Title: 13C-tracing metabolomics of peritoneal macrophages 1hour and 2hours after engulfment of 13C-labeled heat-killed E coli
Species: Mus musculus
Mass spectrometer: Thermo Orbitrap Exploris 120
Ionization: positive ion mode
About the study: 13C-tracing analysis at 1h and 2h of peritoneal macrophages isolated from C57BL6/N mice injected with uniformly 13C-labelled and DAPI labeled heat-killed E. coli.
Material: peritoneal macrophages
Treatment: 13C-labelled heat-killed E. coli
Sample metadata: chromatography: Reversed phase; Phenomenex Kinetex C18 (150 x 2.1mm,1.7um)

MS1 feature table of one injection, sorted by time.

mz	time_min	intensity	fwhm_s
370.332	2.56	6.6e4	2
466.389	2.56	6.6e4	11
415.319	2.56	5.4e4	4
811.605	2.56	7.0e5	40
765.054	2.56	3.0e5	18
421.330	2.56	2.7e5	5
443.313	2.56	2.2e5	4
706.539	2.56	1.5e5	28
836.617	2.56	1.5e5	28
184.073	2.56	1.3e5	35
536.390	2.56	1.2e5	6
353.305	2.56	1.2e5	4
496.400	2.56	1.2e5	22
726.059	2.56	8.7e4	14
516.855	2.56	7.5e4	5
382.332	2.56	7.3e4	6
703.614	2.56	6.2e4	2
389.303	2.56	4.6e5	4
367.321	2.56	2.2e5	10
463.340	2.56	1.9e5	14
492.364	2.56	1.6e5	4
387.287	2.56	1.4e5	9
457.329	2.56	1.3e5	26
778.564	2.56	8.6e4	16
728.561	2.56	8.4e4	39
499.340	2.56	8.0e4	10
472.828	2.56	7.6e4	5
344.791	2.56	6.3e4	13
512.431	2.56	6.3e4	4
820.108	2.56	5.8e4	2
688.521	2.57	8.0e4	2
532.411	2.57	7.4e4	8
470.852	2.57	8.3e4	6
142.134	2.58	1.2e5	7
128.082	2.58	8.4e4	4
191.129	2.58	6.4e4	7
202.135	2.58	3.4e5	2
531.408	2.58	2.2e5	8
644.495	2.58	1.6e5	2
489.355	2.58	1.3e5	23
